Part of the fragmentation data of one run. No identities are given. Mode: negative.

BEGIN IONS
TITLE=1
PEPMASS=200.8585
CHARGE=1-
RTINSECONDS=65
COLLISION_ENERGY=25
99.9245 21
115.9193 1
139.1119 1
200.8588 100
END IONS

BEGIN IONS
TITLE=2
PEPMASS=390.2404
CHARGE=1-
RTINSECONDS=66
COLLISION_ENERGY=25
105.3283 3
107.2568 4
131.5963 4
337.5846 4
387.6586 3
390.2400 100
END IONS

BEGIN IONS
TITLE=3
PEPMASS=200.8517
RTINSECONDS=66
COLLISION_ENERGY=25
99.9244 100
115.9194 4
END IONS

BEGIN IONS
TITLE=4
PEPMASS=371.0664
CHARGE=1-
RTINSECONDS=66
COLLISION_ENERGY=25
89.0410 49
116.9276 27
149.0096 43
223.0280 100
290.2935 27
END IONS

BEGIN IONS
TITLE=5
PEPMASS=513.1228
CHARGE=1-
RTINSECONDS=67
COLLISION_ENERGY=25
100.9321 25
115.9195 100
116.9273 27
169.1355 5
196.9533 6
245.1442 5
262.0418 5
416.3956 5
513.1195 9
END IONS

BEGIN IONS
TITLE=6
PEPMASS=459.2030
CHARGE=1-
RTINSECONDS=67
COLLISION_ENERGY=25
77.3502 56
97.4762 100
101.1692 60
120.3781 59
136.5262 62
186.8598 61
201.4957 62
237.7615 64
END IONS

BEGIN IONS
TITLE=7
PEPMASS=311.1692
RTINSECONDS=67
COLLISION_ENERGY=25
100.9316 2
115.9192 2
158.9749 4
174.9555 4
269.2139 2
311.1692 100
END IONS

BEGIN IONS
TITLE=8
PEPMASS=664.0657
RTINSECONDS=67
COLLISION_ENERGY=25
78.9250 7
118.8703 7
143.1334 8
309.1983 8
413.0825 9
548.1405 7
664.0664 100
END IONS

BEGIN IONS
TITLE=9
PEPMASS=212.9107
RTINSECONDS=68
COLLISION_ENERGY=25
118.9229 100
134.8913 6
145.0611 22
169.1232 10
200.2178 6
212.9107 98
END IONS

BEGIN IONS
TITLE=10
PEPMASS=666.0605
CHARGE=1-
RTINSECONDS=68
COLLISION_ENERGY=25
166.5140 2
652.0609 1
666.0602 100
END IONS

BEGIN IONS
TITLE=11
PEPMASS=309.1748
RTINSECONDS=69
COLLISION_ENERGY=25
97.4744 10
97.4807 13
100.8253 5
136.4857 5
140.7442 4
141.5886 4
309.1745 100
END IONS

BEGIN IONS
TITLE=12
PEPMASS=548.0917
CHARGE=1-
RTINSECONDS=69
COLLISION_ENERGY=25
204.1907 93
226.8977 89
260.8263 100
264.1110 84
288.9601 91
299.1506 83
500.2135 94
END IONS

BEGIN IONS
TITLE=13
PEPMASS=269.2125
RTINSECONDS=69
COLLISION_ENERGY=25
75.9826 8
100.9119 9
269.2122 100
END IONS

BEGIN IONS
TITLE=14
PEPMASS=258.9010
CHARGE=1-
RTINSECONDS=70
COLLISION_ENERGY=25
99.9245 17
200.8584 100
END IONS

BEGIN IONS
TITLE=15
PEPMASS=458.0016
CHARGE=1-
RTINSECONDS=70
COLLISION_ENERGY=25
113.1231 13
198.7849 10
339.0232 12
369.0147 59
399.9950 28
413.0041 100
458.0027 23
END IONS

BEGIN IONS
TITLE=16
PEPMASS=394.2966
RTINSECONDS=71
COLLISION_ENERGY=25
76.0337 88
138.0898 84
141.8351 87
305.6736 100
END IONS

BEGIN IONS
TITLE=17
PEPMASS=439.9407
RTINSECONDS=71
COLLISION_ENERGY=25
165.9990 22
227.0007 20
291.9030 58
383.2712 26
439.9395 100
END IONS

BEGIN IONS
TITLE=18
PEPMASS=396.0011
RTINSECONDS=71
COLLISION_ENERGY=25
82.0699 19
84.0468 18
132.1053 15
136.0522 15
173.9439 35
266.8580 16
380.9768 61
396.0004 100
END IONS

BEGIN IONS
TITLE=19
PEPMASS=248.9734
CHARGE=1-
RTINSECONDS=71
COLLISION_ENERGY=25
248.9197 1
248.9304 1
248.9732 100
249.0159 1
249.0268 1
END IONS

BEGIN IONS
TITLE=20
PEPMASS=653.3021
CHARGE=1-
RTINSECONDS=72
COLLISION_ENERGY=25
78.9570 7
135.9997 4
273.7714 4
285.1257 8
538.6758 4
653.3026 100
END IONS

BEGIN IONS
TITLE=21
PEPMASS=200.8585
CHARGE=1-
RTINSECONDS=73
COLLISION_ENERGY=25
99.9245 20
115.9198 1
200.8588 100
END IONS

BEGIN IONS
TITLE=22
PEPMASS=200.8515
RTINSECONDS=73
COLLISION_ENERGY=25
99.9244 100
END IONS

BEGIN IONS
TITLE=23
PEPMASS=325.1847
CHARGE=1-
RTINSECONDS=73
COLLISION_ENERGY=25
239.2195 1
243.2169 1
284.9798 2
325.1845 100
END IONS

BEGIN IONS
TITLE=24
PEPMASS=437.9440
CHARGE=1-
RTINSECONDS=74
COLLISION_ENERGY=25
97.4780 61
122.7501 29
147.5814 29
151.9252 28
183.5832 29
311.1353 30
437.9447 100
END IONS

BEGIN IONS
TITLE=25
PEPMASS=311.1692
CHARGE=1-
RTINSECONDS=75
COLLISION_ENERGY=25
115.9194 14
174.9561 26
189.0123 13
311.1705 100
END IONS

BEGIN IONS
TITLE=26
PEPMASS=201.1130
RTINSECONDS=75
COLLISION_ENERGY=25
99.9244 100
100.9245 5
139.1122 3
201.1128 7
END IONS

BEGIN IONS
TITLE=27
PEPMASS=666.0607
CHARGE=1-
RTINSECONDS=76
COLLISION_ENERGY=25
97.4778 22
122.1895 6
129.3201 7
130.1304 6
309.6093 6
477.4907 7
666.0593 100
END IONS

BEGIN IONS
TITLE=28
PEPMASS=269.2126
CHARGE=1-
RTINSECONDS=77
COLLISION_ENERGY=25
122.9051 8
200.8797 11
209.1161 10
269.2120 100
END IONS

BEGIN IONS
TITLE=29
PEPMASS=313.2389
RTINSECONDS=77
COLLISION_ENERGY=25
75.0067 57
81.9709 20
100.9320 33
115.9194 100
144.9222 69
200.8575 28
313.2381 64
END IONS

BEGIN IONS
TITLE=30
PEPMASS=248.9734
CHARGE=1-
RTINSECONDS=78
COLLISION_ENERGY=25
248.9197 1
248.9307 1
248.9732 100
249.0161 1
249.0265 1
END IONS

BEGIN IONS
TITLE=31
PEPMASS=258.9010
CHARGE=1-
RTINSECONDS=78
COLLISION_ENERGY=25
99.9245 19
200.8585 100
END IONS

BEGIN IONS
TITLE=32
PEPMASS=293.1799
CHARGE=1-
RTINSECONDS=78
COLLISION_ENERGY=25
96.9583 5
145.0038 2
153.9565 2
220.1487 3
221.1546 13
225.1823 2
233.2552 2
236.1052 18
293.1794 100
END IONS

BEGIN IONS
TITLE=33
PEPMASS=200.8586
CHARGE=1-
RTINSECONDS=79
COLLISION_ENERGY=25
99.9244 19
115.9198 1
139.1121 1
200.8587 100
END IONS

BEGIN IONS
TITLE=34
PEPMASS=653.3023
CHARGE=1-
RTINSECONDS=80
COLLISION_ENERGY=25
78.9569 7
117.8644 2
155.8675 2
184.2216 2
285.1275 8
653.3024 100
END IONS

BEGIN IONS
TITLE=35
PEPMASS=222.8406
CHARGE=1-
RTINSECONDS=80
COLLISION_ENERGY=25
90.8753 1
99.9245 19
199.8506 34
222.8405 100
END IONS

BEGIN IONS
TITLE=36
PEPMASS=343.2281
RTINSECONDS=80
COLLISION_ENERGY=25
99.9242 14
100.9319 39
115.9194 100
116.9193 16
142.8629 13
144.9225 27
158.9750 28
172.9273 17
224.8398 68
225.8003 22
END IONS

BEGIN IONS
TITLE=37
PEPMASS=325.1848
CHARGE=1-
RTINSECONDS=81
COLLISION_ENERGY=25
80.0106 3
145.9917 3
199.8516 3
252.0327 3
325.1846 100
END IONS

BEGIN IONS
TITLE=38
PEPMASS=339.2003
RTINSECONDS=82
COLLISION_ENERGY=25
113.9246 3
115.9191 4
122.9371 3
156.9801 4
158.9743 3
220.8468 16
339.1999 100
END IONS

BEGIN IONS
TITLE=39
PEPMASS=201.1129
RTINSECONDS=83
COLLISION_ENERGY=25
99.9244 100
100.9243 6
115.9195 4
139.1120 5
183.1021 2
201.1124 12
END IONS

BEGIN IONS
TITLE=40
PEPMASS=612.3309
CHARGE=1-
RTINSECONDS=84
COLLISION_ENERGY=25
101.0725 29
197.9823 26
242.1641 31
280.8076 25
286.7517 23
294.8581 28
398.1911 26
406.2372 29
551.3925 26
575.8845 100
END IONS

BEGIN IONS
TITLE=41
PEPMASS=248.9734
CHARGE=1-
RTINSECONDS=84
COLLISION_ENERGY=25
248.9194 1
248.9307 1
248.9733 100
249.0161 1
249.0267 1
END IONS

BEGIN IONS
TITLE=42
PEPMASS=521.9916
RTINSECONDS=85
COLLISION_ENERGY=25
152.9943 31
254.9364 100
328.9572 11
410.1001 8
435.2548 10
474.0160 15
476.9935 51
497.3890 7
521.9937 10
END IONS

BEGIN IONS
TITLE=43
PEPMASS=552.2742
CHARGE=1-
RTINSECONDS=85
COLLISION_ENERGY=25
140.0109 24
151.0836 13
196.0381 21
242.0438 26
283.2428 57
327.2328 100
552.2674 19
END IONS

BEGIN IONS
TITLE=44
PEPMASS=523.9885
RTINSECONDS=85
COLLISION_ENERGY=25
160.0997 14
177.0965 13
198.7863 13
256.9338 77
283.2437 51
327.2325 100
478.9912 50
480.6991 13
END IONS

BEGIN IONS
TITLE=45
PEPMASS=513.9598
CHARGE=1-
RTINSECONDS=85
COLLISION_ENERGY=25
297.9955 12
365.9193 23
411.7941 12
513.9590 100
END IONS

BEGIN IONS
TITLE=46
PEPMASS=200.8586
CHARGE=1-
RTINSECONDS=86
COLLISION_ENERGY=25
99.9244 19
115.9195 1
139.1121 1
200.8588 100
END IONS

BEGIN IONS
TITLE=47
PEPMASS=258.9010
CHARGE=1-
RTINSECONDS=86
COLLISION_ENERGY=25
99.9244 18
200.8584 100
END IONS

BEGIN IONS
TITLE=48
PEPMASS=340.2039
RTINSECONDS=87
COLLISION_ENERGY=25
100.1322 5
100.9320 12
109.9317 5
115.9193 24
151.9204 5
157.8421 5
158.9751 21
222.8406 40
248.9714 5
340.2034 100
END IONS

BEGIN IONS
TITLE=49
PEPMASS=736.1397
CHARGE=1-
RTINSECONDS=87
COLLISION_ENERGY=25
119.9596 6
139.1390 9
484.3358 9
708.6785 9
736.1384 100
END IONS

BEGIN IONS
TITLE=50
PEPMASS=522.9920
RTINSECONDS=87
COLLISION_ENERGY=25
88.9086 38
200.8206 42
254.9370 86
323.0810 48
477.9937 100
END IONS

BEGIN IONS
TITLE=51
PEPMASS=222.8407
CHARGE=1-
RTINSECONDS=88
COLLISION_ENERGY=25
99.9244 19
110.0571 2
199.8505 28
222.8404 100
END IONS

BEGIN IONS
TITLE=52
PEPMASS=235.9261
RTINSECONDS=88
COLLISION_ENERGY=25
76.8704 20
79.1936 23
79.4107 21
80.7027 22
87.9233 49
97.4775 41
103.9184 100
123.9457 31
145.9296 36
150.2121 27
160.2305 24
168.0273 79
190.9284 31
220.5807 25
END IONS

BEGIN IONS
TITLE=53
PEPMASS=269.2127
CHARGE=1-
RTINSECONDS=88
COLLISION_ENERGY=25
97.4783 25
147.8495 11
156.6298 11
269.2122 100
END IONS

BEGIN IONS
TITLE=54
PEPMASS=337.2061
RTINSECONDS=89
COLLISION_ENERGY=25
97.4768 36
97.4826 16
139.2148 9
163.1797 8
204.5113 8
225.7016 10
227.5632 10
246.8236 11
337.2059 100
END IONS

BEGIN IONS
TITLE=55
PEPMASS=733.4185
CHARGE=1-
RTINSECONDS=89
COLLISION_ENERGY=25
76.8411 26
97.4772 51
135.0653 53
163.8077 34
221.1538 100
END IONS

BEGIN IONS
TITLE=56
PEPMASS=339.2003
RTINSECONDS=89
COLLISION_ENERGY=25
113.9242 2
115.9195 2
156.9805 2
220.8461 5
300.2582 2
339.2000 100
END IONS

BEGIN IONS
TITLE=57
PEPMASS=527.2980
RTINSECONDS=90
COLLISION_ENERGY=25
208.8428 28
222.2506 22
235.0861 24
243.9337 24
330.2521 100
END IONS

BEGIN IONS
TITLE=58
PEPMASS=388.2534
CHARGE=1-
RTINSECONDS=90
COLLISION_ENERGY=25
87.9475 12
125.8944 10
252.0806 12
369.2140 15
388.2527 100
END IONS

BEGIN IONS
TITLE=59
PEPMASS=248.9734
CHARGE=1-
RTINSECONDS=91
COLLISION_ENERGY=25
248.9195 1
248.9305 1
248.9732 100
249.0160 1
249.0269 1
END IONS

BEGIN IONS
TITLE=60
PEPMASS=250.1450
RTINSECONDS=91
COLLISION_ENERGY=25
87.9234 6
103.9186 12
123.9455 4
160.9903 9
204.9800 7
219.8528 3
250.1449 100
END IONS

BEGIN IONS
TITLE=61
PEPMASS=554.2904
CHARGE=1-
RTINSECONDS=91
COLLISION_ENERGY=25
83.8988 11
318.0247 14
323.0345 12
329.2476 100
END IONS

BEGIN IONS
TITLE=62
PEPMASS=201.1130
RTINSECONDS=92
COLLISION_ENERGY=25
99.9245 100
100.9246 6
115.9194 4
139.1111 7
157.0873 2
183.1028 3
201.1127 17
END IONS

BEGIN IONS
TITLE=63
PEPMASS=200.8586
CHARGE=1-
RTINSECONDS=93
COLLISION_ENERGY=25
99.9245 18
115.9192 1
139.1120 1
200.8589 100
END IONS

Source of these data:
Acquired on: Thermo Q Exactive Orbitrap
Run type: pooled QC
Method: negative ion mode
This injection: chromatography: Reversed phase; ACQUITY UPLC CSH C18 (150 x 2.1mm,1.7um); material: Renal cancer cells (RCC4); sample source: Renal cancer cells (RCC4) Factor Value[Ion
Title: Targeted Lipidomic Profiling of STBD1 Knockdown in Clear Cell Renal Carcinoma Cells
